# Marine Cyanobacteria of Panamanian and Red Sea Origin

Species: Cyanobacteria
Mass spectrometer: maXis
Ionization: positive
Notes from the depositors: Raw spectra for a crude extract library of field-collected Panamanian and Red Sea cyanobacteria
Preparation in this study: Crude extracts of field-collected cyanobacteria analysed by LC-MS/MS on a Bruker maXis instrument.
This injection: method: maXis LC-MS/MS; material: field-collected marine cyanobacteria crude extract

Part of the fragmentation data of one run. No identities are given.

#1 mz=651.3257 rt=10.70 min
112.9380,5;142.0509,5;146.0668,4;219.0991,5;344.1654,8;396.2751,5;475.2122,5;477.2236,5;478.2682,6;486.2351,8;489.2777,5;492.2521,5;503.2494,6;513.2288,4;515.2403,7;521.2081,7;521.2554,8;531.2404,22;532.2446,7;536.2341,5;537.2483,5;549.2471,17;550.2485,19;551.2583,5;559.2319,11;560.2393,4;573.2812,5;578.2464,5;590.3992,6;591.2558,17;592.2584,9;608.2523,5;609.2739,12;611.3231,5;649.4633,7;651.3166,100

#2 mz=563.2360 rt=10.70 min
123.0780,6;142.0472,6;189.1618,6;197.1382,7;244.0973,8;262.2626,7;270.1676,7;293.1445,5;384.1458,6;432.2231,5;458.2061,9;473.2313,7;475.2408,5;486.2109,7;490.2287,7;492.2046,5;501.2300,42;502.2343,21;503.2172,18;505.2190,5;515.2426,9;516.2458,5;519.2421,13;519.2996,5;520.2442,12;521.2379,7;538.3983,6;545.2238,5;547.3321,6;560.3795,8;560.4108,7;560.5096,7;560.8706,9;561.3578,16;561.4097,19;563.2280,100

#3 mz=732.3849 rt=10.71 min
63.0097,11;133.0989,15;184.0720,35;249.1491,15;380.3857,11;428.2196,12;435.3540,10;437.3248,10;448.2859,13;449.2293,19;461.2340,31;462.2355,12;473.2285,17;474.2342,22;490.2812,11;517.2618,100;518.2658,30;519.2573,19;533.2507,10;535.2728,27;537.2492,14;538.2574,11;549.2415,13;566.2485,29;567.2504,14;610.4108,11;714.3709,13;728.6514,11;729.3769,14;729.4406,15;729.4852,11;729.9776,13;730.3000,13;730.3660,17;730.4430,56;730.5740,11

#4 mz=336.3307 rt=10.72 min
95.0854,11;97.0640,6;97.1030,8;107.0936,8;109.1014,12;111.0786,5;114.0911,6;121.0992,7;128.1152,8;135.1171,17;147.1156,7;149.1277,6;151.1466,6;154.1291,5;170.1563,7;171.1609,7;184.1708,11;195.1782,6;196.1701,6;198.1855,6;205.1969,9;212.2035,14;221.1927,8;226.2190,10;237.2201,8;238.2197,10;240.2326,7;249.2214,9;252.2369,6;254.2484,15;266.2553,6;298.3056,6;301.2892,17;319.2976,100;320.3018,20;336.3261,63

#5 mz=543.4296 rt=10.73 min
151.0764,5;163.1125,5;177.9780,6;225.0742,5;277.2020,4;325.6978,6;355.2082,8;411.2784,4;488.2206,6;540.3958,4;541.4107,12;541.4836,7;543.4225,100

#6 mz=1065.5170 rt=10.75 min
212.1295,3;382.2475,3;397.3316,3;489.3204,2;532.2462,2;533.2567,100;534.2593,35;535.2585,12;536.2608,3;549.3738,2;664.4152,3;665.4119,4;1062.5928,3

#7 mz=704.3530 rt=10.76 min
89.9627,9;137.0551,8;137.0993,8;175.1300,7;191.1146,6;225.0892,13;256.1002,8;262.2068,7;283.1484,7;299.1530,8;344.2989,6;391.2591,6;435.2254,6;436.2350,6;449.1857,6;463.2081,6;463.2456,10;464.2119,6;465.2021,8;485.2942,6;493.2499,5;504.3122,6;533.2571,7;535.2753,9;536.2440,100;536.3369,8;537.2478,57;538.2546,15;666.4140,8;701.2960,7;701.3750,12;701.6353,8;702.3087,6;702.4386,14;702.4913,17;704.3445,58

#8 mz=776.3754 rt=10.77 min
108.0467,8;175.1691,8;190.0549,8;201.1942,9;219.1055,8;232.0438,8;326.1112,8;369.3319,8;397.3180,9;469.1346,8;473.2354,11;492.2468,8;502.2328,8;503.2437,23;518.2297,9;520.2396,12;521.2626,10;522.2601,9;531.2336,16;536.2490,11;537.9426,8;548.2444,22;549.2463,49;550.2523,17;560.3256,8;563.2670,11;581.3268,9;592.2599,8;593.2362,11;608.2611,100;609.2698,34;610.2740,19;773.5082,8;774.3677,20;774.4216,9;776.3655,64

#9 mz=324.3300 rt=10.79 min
95.0854,5;111.1194,7;142.1214,6;158.1096,6;184.1688,8;198.1896,5;241.2275,5;293.2845,7;307.1970,7;322.3119,41;324.3260,100

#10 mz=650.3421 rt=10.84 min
121.1013,4;145.0998,4;156.1699,4;160.1315,5;234.0319,4;242.1669,5;244.1051,4;262.1345,6;284.1487,7;408.2310,4;462.2315,6;476.2494,7;509.3369,5;518.8288,4;521.2573,6;534.2491,5;548.2642,8;549.2704,32;549.4730,4;550.2772,22;551.2661,6;553.2010,5;577.2979,4;580.3718,4;591.2540,5;591.3192,100;592.3210,27;593.3311,10;608.2749,7;610.2722,4;640.3411,4;647.4987,6;648.3836,4;648.4519,11;648.5016,11;650.3334,99

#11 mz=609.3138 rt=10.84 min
157.1028,4;191.1528,5;198.1112,4;219.2317,4;302.2116,4;308.1352,4;343.7506,4;347.3681,3;352.2651,4;363.0590,4;365.1960,4;390.3372,4;422.2526,5;449.2314,4;450.2440,11;476.2197,7;477.2279,10;478.2664,3;495.2719,9;521.2545,4;522.2543,7;523.2742,9;524.2708,7;539.2668,12;540.2784,4;547.3581,4;549.2518,24;550.2570,26;551.2642,11;567.2546,5;605.4161,4;606.4148,7;607.2374,5;607.3182,4;607.4208,7;609.3083,100

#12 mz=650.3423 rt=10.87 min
133.1093,5;137.0595,5;181.0876,6;185.0945,5;199.1453,5;228.1546,5;245.1003,5;388.1789,5;413.2690,5;437.2548,5;456.3475,5;461.2180,5;462.2141,5;473.2227,5;476.2438,19;503.2409,7;517.4839,5;534.2504,9;547.2388,5;549.2714,59;550.2800,15;551.2853,6;560.3031,5;561.2986,5;563.2987,7;576.2989,6;588.3000,7;590.3165,5;591.3206,100;592.3214,49;593.3212,18;609.2661,7;647.4052,8;647.4446,12;647.5004,11;648.4318,5

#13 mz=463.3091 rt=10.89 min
84.8683,6;105.0698,4;139.0785,4;207.1473,6;361.3301,5;367.3177,5;374.3092,5;423.3161,5;441.3613,5;448.4026,4;461.3605,8;463.3028,100

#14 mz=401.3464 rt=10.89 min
119.0847,10;120.0881,6;125.0637,7;129.0233,6;131.0859,5;133.0995,6;145.1024,11;147.0792,5;149.0955,11;155.0895,5;156.0955,6;158.1196,6;159.1171,11;161.0955,10;161.1365,12;163.1085,9;165.1642,6;173.1394,10;175.1101,20;175.1417,5;177.1314,6;203.1434,11;217.1603,10;221.2253,6;229.1521,5;239.1789,7;246.8692,7;261.2520,5;304.9980,6;365.3206,16;381.3359,6;383.3263,34;384.3325,9;384.3730,6;399.2561,7;401.3412,100

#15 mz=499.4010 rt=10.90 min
126.0548,6;139.0880,6;157.0980,6;207.1475,5;221.0807,8;243.8537,8;251.1152,9;356.2812,6;443.4250,5;445.3185,9;461.4346,6;479.4523,25;479.4956,8;480.3191,8;480.4542,12;481.3134,10;481.4586,11;484.4232,6;496.3562,7;496.4369,13;497.3130,5;497.3840,7;497.4300,8;499.3980,100

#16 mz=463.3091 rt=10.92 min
107.0814,5;110.0680,3;139.0484,3;172.1525,3;181.1002,2;249.2029,3;291.1141,3;292.2962,3;311.2990,3;351.1891,4;361.3355,5;367.3181,7;423.3216,5;424.3310,5;443.3976,3;445.7093,4;460.3643,2;460.4082,3;461.2902,3;461.3352,3;463.3029,100

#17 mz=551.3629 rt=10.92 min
105.0740,8;106.0794,8;111.1195,8;140.0631,7;167.0709,10;185.0784,15;193.0930,8;195.1377,7;205.0991,7;207.0643,11;210.0889,9;225.0757,22;225.1139,8;226.0900,8;226.1289,8;263.1373,8;266.1390,8;279.1580,12;281.1394,11;295.1559,16;337.2958,12;435.1898,10;436.2321,8;450.2027,12;464.2160,11;473.3017,8;477.2254,14;510.3616,8;517.3873,7;520.3367,7;521.2457,13;548.2473,8;548.4913,11;549.2517,56;549.3413,100;549.4705,8

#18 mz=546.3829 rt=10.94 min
114.9741,11;121.1036,22;146.0586,10;147.1144,11;207.0669,24;220.0954,12;223.1211,15;225.1458,15;268.1579,12;271.1690,19;275.1389,32;286.1437,12;291.1922,24;293.1249,11;297.0960,12;357.2322,14;378.2092,16;434.2473,17;435.1748,12;448.2526,16;464.2224,16;476.2191,17;488.2296,11;506.2403,15;519.2061,21;521.2454,17;526.2301,11;527.2404,11;534.2280,11;535.2208,18;543.2468,21;543.3973,17;543.4309,23;544.2432,19;544.3616,20;546.3796,100

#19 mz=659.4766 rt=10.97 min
167.0938,7;199.0712,5;199.1428,8;203.1468,7;233.0898,8;251.1309,8;256.0791,6;294.1349,9;301.1493,5;330.1116,12;339.1247,5;362.3059,7;375.1969,6;380.1433,9;385.3047,7;405.2259,5;435.2520,5;436.2562,5;461.2284,7;486.2821,6;548.2635,7;563.4293,5;581.2236,6;616.4504,6;628.3550,7;638.4858,9;656.3287,10;657.2207,6;657.3978,7;657.4623,16;657.5257,6;659.4702,100

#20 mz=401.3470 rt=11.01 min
105.0657,25;109.1008,23;111.1156,47;121.0617,16;121.1016,16;123.0802,18;123.1133,14;131.0842,33;135.1213,16;138.1538,18;143.0862,16;145.0986,28;146.1053,19;147.1155,30;149.0992,16;150.1353,18;161.0952,14;161.1305,24;163.1397,14;173.0939,16;173.1280,29;177.1250,16;197.1396,14;211.1479,23;253.1954,23;271.2056,46;272.1753,19;290.2205,22;295.1246,21;327.2697,21;365.3338,16;382.3226,18;383.3321,37;384.3333,23;385.3044,19;399.3286,100

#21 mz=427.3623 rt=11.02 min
95.0891,9;109.0984,7;121.0970,8;131.0874,6;145.0987,7;147.0810,6;157.1008,18;158.0747,11;161.0968,10;173.0948,31;174.0960,8;175.1111,16;187.1087,7;188.1320,8;191.1062,29;192.1159,10;199.1154,7;214.1262,9;215.1434,12;227.1392,14;227.2424,9;241.1869,9;251.1762,7;255.1736,7;257.1860,6;257.2307,8;299.2294,6;301.2464,7;326.3419,15;370.2338,11;409.3468,39;410.3474,11;424.3130,6;425.2215,6;425.3363,9;427.3560,100

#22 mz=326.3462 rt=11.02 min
49.0631,4;144.1384,4;158.1514,4;256.2644,25;257.2624,4;289.2923,3;307.2418,3;307.3044,3;308.3132,5;324.3269,21;326.3422,100

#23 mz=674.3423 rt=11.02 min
163.0753,6;199.1005,6;275.1971,7;279.0947,8;311.3378,6;366.2647,8;367.3235,6;381.2590,6;436.3240,6;461.2263,6;475.6922,6;490.2285,6;498.8794,6;505.2799,14;506.2723,6;507.2685,7;534.2571,23;534.7958,6;535.2696,100;535.3754,8;536.2725,33;537.2800,8;565.3041,7;569.3048,6;617.4052,7;631.1745,6;642.2952,6;659.3657,6;670.5322,6;671.2598,7;671.3436,8;671.4265,6;671.4691,11;672.3637,6;672.4825,8;674.3331,44

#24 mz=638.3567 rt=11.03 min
137.1342,1;239.1528,2;251.1551,2;311.2904,1;383.2034,2;433.2068,2;434.2462,2;447.2148,4;448.2173,3;461.2315,4;462.2385,3;463.2405,3;473.2290,2;473.2969,1;474.2401,2;475.2530,3;476.2524,4;477.2460,3;503.2403,1;517.2588,5;518.2610,2;549.2447,1;576.3021,1;595.3396,1;608.2925,2;610.3525,12;611.3470,5;612.3553,2;620.3376,1;621.3223,1;629.8266,1;635.1436,1;635.3627,2;635.4284,1;636.3336,6;638.3488,100

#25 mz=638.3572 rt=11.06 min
135.0419,1;234.1487,1;239.1514,1;251.1159,1;251.1569,1;382.1910,1;433.2038,3;433.2352,2;434.2454,2;435.2524,1;446.2399,1;447.2134,5;448.2217,1;450.2778,1;461.2359,5;462.2386,7;463.2476,1;474.2405,1;475.2497,5;476.2538,3;477.2522,1;489.2607,2;517.2584,6;518.2646,2;519.2654,1;597.3397,1;610.3533,11;611.3572,4;612.3661,2;620.3363,2;621.3456,1;635.3751,1;635.4271,1;636.3340,3;636.4432,1;638.3491,100

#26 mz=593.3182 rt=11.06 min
145.1008,7;160.0686,8;173.1348,7;208.1129,7;250.1170,7;293.1362,8;311.2961,17;355.0564,10;401.1815,8;461.2320,11;462.1996,9;472.3306,9;473.2329,11;476.2192,10;477.2337,7;479.2646,9;481.2607,8;490.2343,12;506.2609,7;523.2653,13;533.2578,25;534.2581,12;549.2468,18;550.2455,10;551.2617,34;552.2675,20;565.3057,8;574.5128,8;575.3067,19;575.4547,7;590.3985,26;590.4385,23;591.2227,19;591.2961,76;591.3899,83;593.3125,100

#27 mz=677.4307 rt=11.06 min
123.1166,8;155.0673,9;157.0983,10;219.1493,9;233.0763,12;261.0730,8;358.0595,8;399.2161,12;405.1628,8;449.2043,9;450.2209,8;461.2331,15;462.2337,13;505.2812,32;506.2736,10;506.8356,9;517.2465,8;519.2394,10;521.2961,9;534.2650,53;535.2640,76;536.2660,37;537.2717,9;562.3375,17;565.2988,9;617.4076,13;659.3556,10;662.4611,8;664.5269,9;673.4357,10;674.3313,72;674.4615,19;675.3358,46;675.4103,22;675.4562,37;677.4246,100

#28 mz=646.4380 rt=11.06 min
207.1323,8;223.0952,13;234.1433,6;256.1335,5;262.1423,11;274.1427,6;292.1472,5;302.1369,6;368.2619,6;392.2334,6;405.2629,6;422.1762,5;472.2640,6;474.2763,5;476.2526,7;477.2503,6;517.2524,6;518.2598,5;534.2350,9;534.3010,8;535.2661,12;535.3047,10;549.2723,32;550.2788,11;576.2952,6;584.3975,9;586.4030,7;587.4130,6;591.3210,100;592.3223,14;606.3024,14;608.2842,5;642.4810,5;643.3261,5;643.4723,12;644.4102,48

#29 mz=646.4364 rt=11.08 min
139.0858,5;205.0871,10;223.0967,13;234.1501,11;256.1310,6;257.1335,6;262.1405,17;274.1419,7;275.1501,5;280.1564,12;292.1533,9;320.1523,7;461.2345,8;462.2330,10;472.2734,17;473.2716,7;474.2852,15;475.2768,6;477.2440,8;517.2652,8;534.2512,5;534.3040,7;535.2643,6;549.2747,59;550.2756,13;584.3877,9;585.3964,5;586.4091,10;587.4059,8;591.3236,100;592.3196,23;601.2673,6;606.3049,12;608.2974,8;644.4122,54;646.4282,65

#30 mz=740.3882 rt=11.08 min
189.1620,13;233.1747,9;235.0585,13;247.1256,9;302.2258,11;383.2021,17;384.2199,11;436.2300,9;458.3956,9;461.2294,11;473.2340,11;475.0596,9;487.2476,10;515.2523,18;551.3741,9;618.3195,29;619.3264,21;620.3355,13;634.3181,48;635.3176,23;636.3330,29;637.3398,14;638.3484,12;653.4840,14;663.4755,10;706.5526,9;722.3709,100;723.3762,57;724.3754,19;736.4832,10;736.6728,9;737.4689,15;737.5600,19;738.4832,13;738.5840,12;740.3881,20

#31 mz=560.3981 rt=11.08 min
133.0648,16;133.0981,8;146.1079,10;152.0716,9;177.1328,10;179.0705,32;182.1251,9;193.0495,9;195.1219,9;197.0803,35;236.1294,11;239.0880,16;257.1021,13;277.1357,16;280.2568,9;284.8534,9;289.1796,10;291.2029,7;311.2889,9;334.1217,15;336.1387,13;337.1409,8;369.2243,10;385.2228,9;399.9638,10;418.2494,10;446.2536,10;448.2705,16;451.2349,8;476.2090,9;503.3369,13;543.3872,8;557.3998,10;558.3101,9;558.3751,35;560.3937,100

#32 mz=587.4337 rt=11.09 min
138.0590,21;157.0995,15;172.1185,28;177.0976,23;181.0507,18;187.1505,24;253.0742,36;275.2040,24;309.1397,21;327.1448,42;333.1968,24;334.2163,20;339.9929,20;364.3071,18;372.2400,20;377.3288,18;405.1916,16;408.6896,20;420.2347,20;439.2557,19;471.3155,22;476.2243,70;478.2640,16;479.2577,31;486.3363,17;504.3541,17;511.3477,21;521.2540,19;531.2482,19;532.2457,17;548.2451,27;549.2501,100;550.2517,21;584.4053,33;584.8608,22;585.4045,52

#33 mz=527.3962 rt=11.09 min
121.0577,7;165.0533,6;235.0905,6;236.1056,7;275.1969,5;360.2156,8;493.4174,5;524.3987,12;525.2342,5;525.2927,13;525.3813,11;527.3902,100

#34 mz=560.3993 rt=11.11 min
133.0629,7;136.8897,5;151.0787,13;161.0653,4;179.0712,26;180.0751,4;181.1222,6;197.0805,40;198.0828,4;208.1361,4;236.1302,6;239.0913,9;257.1063,6;258.0981,5;276.1201,4;279.0896,6;289.1768,4;336.1397,13;337.1508,4;372.1854,5;376.2353,5;386.3319,5;390.2078,7;391.2070,11;395.2427,5;446.2542,10;448.2718,10;449.2765,5;451.2256,11;502.3369,5;503.3304,8;557.4414,7;558.1870,4;558.3760,50;558.4418,8;560.3944,100

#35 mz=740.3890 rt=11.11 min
109.1034,11;126.0544,9;163.0758,8;215.1139,7;233.1565,7;236.0609,7;253.0698,11;271.0771,8;311.2992,8;462.2408,10;473.2308,14;474.3746,9;487.2477,12;503.2473,7;515.2438,9;618.3242,26;619.3268,16;620.3304,9;634.3177,47;635.3213,35;636.3283,49;637.3361,19;653.4924,10;662.3090,11;663.3179,11;722.3712,100;723.3730,57;723.5427,7;724.3799,20;735.5121,7;736.4174,7;737.5295,14;738.4717,7;738.5250,11;738.5862,10;738.6500,8

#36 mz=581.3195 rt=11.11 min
131.0808,7;133.1055,11;137.1085,12;150.0560,8;171.1033,7;185.0893,13;187.1187,10;212.0372,7;241.1602,7;285.1605,8;293.2104,11;329.3040,15;374.1897,10;407.2282,9;423.1826,8;451.2149,15;465.2202,7;477.2690,11;495.2778,16;496.2754,13;503.2379,8;505.3789,11;511.2427,13;524.2412,8;538.2652,8;539.2656,100;540.2682,37;541.2734,13;542.2770,7;563.3301,8;565.5101,17;578.2867,8;579.2600,13;579.3351,13;579.3932,12;579.4401,16

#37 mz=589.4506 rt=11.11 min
109.0992,7;110.0569,7;175.1545,8;296.2738,5;334.2124,5;421.2348,5;446.2186,6;447.2191,6;449.1936,8;460.2246,18;461.2353,28;473.2310,5;476.2262,6;477.2163,6;477.2642,10;478.2389,10;479.2625,9;489.2189,5;494.2687,5;495.2836,5;505.2535,7;523.2730,15;524.2767,8;533.2556,90;534.2548,15;534.4203,5;535.3035,6;549.2463,27;550.2592,16;551.2669,100;552.2656,13;575.2988,45;576.3038,13;586.3812,5;587.4268,14;589.4438,52

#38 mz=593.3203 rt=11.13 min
421.2310,2;433.2333,2;435.2258,2;449.2315,2;450.2393,2;460.2264,8;461.2331,10;462.2370,3;463.2117,5;476.2535,2;477.2299,1;477.2655,3;478.2363,3;479.2617,4;480.2552,2;487.2451,2;494.2662,2;495.2736,2;505.2560,2;517.2587,2;521.2516,2;523.2687,6;533.2544,61;534.2567,21;535.2603,5;537.3189,2;550.2584,2;551.2659,56;552.2672,19;553.2681,4;575.3011,25;576.3025,10;577.3040,3;591.2897,2;591.3849,13;593.3118,100

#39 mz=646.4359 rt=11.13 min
121.1003,6;187.0722,5;189.1270,5;205.0831,9;207.1348,5;216.1050,5;223.0954,14;234.1473,17;235.1517,9;241.0984,5;246.1506,5;256.1307,14;262.1441,7;280.1551,8;283.1135,5;292.1578,5;293.1750,5;302.1346,7;303.1502,5;320.1493,7;362.1598,13;391.2187,7;416.2159,5;472.2691,14;474.2840,11;532.2881,6;534.2988,6;535.2980,6;536.3062,5;584.3896,9;586.4064,19;587.3968,5;589.3705,5;643.4695,5;644.4110,68;646.4291,100

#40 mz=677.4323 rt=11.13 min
111.0815,6;153.0554,6;159.1204,6;160.0634,7;191.0950,6;235.0961,10;252.1011,7;279.2052,6;280.0845,11;283.1459,7;296.1811,6;385.0969,6;393.1497,7;397.1187,8;398.1555,9;453.1602,7;463.2388,6;505.2769,21;506.2818,14;508.2913,7;508.7846,6;517.2639,8;534.2634,26;535.2706,23;536.2720,10;554.2849,12;565.2942,7;617.3960,12;621.4537,6;674.3362,19;674.4508,11;674.5200,7;675.3467,7;675.4644,19;675.5305,10;677.4275,100
